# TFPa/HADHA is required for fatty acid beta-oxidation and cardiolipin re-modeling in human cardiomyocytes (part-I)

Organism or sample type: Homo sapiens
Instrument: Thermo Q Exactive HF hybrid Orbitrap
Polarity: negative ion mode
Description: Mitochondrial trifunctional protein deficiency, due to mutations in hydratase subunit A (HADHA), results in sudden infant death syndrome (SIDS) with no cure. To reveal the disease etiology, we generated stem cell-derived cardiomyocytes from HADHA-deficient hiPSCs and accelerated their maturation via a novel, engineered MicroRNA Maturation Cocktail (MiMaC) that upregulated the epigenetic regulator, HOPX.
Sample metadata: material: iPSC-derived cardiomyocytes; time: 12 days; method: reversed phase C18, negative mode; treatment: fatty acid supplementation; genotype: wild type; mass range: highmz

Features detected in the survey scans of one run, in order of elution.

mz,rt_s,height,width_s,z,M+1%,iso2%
1521.975,533,1.8e5,6,1,85,-
1562.986,533,1.5e5,6,-,-,-
1505.030,533,4.4e6,5,1,50,18
1504.026,534,4.8e6,5,-,-,-
1526.008,534,1.4e6,5,1,96,49
1584.973,534,3.8e5,5,1,71,41
1460.003,536,1.4e5,8,1,104,58
1401.981,545,1.1e6,5,1,82,38
1375.966,545,2.5e5,5,1,85,36
1530.045,545,1.7e5,6,1,93,-
1427.998,545,2.4e6,5,1,83,41
1449.979,545,8.8e5,5,1,86,-
1423.964,545,3.6e5,5,1,87,-
1454.013,548,4.7e6,6,-,-,-
1478.006,548,1.1e6,7,-,-,-
1533.954,548,1.8e5,6,1,114,86
1559.003,548,1.7e5,5,-,-,-
1455.017,548,4.2e6,6,1,47,16
1475.994,548,1.6e6,6,1,87,-
1558.000,548,1.9e5,6,-,-,-
1504.020,550,5.8e5,7,-,-,-
1559.977,550,1.5e5,6,1,137,101
1480.028,550,2.9e6,5,1,90,43
1502.010,550,9.8e5,6,1,93,-
1530.034,552,1.4e5,5,-,-,-
1506.043,552,8.0e5,5,1,94,47
1528.026,552,2.7e5,6,-,-,-
1529.029,554,2.6e5,6,-,-,-
1377.983,563,2.9e5,6,-,-,-
1430.015,564,1.0e6,6,1,85,41
1403.999,564,1.0e6,6,1,87,40
1451.996,564,3.8e5,6,1,87,97
1425.981,564,3.7e5,6,1,87,53
1378.986,564,2.3e5,6,1,51,-
1478.011,567,2.9e5,6,1,84,-
1456.030,567,7.7e5,6,1,88,40
1482.045,569,3.1e5,5,1,87,-
1264.029,715,2.9e5,2,1,96,44
1222.914,722,2.5e5,11,1,100,61
1262.012,722,6.2e5,2,-,-,-
1263.016,723,6.0e5,2,1,49,-
1258.129,726,1.4e5,2,1,98,51
1205.888,726,2.0e5,12,1,111,74
1336.999,726,1.4e5,16,-,-,-
1304.168,728,1.2e6,2,1,108,53
1290.153,728,6.0e5,2,1,103,53
1280.124,728,5.9e5,2,1,103,78
1326.189,731,3.5e5,1,1,103,55
1372.229,732,5.4e6,1,1,109,58
1358.214,732,2.4e6,2,1,110,58
1348.186,732,2.2e6,2,1,106,83
1247.933,732,4.1e5,11,1,103,72
1376.220,732,3.6e5,1,1,44,14
1443.179,732,2.8e5,21,-,-,-
1394.251,734,2.3e5,2,1,105,61
1292.028,734,1.9e5,10,-,-,-
1370.137,735,1.1e6,13,1,114,79
1328.090,735,6.5e5,13,1,108,72
1256.051,735,5.9e5,13,1,101,61
1406.109,735,2.4e5,13,1,103,94
1442.178,735,2.1e5,23,-,-,-
1484.224,735,2.0e5,10,1,121,90
1293.031,735,2.0e5,10,1,82,56
1444.180,735,1.9e5,22,1,57,-
1430.096,735,1.9e5,18,1,117,92
1552.304,735,1.8e5,9,1,126,93
1365.074,735,1.4e5,10,-,-,-
1440.294,736,3.8e6,2,1,111,62
1426.278,736,1.7e6,2,1,115,62
1416.249,736,1.4e6,2,1,107,88
1409.117,737,1.6e5,10,-,-,-
1366.070,737,1.4e5,13,-,-,-
1494.341,739,3.2e5,2,1,121,75
1484.314,739,2.5e5,2,1,121,101
1508.356,739,6.7e5,2,1,120,72
1576.418,741,1.4e5,2,1,120,71
1222.315,746,4.6e5,3,1,93,42
1208.300,746,4.6e5,4,1,92,44
1250.346,748,4.1e5,3,1,93,46
1236.330,748,2.1e5,4,1,101,45
1264.361,750,4.3e5,4,1,99,47
1292.393,750,4.0e5,3,1,95,-
1278.377,750,2.1e5,4,1,96,48
1294.400,751,1.8e5,3,-,-,-
1306.408,751,3.7e5,4,1,100,51
1334.439,752,3.2e5,4,1,103,49
1320.424,752,1.5e5,4,1,100,-
1348.455,753,3.5e5,4,1,105,54
1362.471,753,1.4e5,4,1,107,58
1376.486,755,2.5e5,4,1,105,53
1390.502,756,2.5e5,4,1,109,-
1418.534,756,2.1e5,3,1,106,57
1432.549,757,2.0e5,4,1,108,64
1460.580,759,1.4e5,4,1,112,62
1474.596,759,1.4e5,4,1,116,66
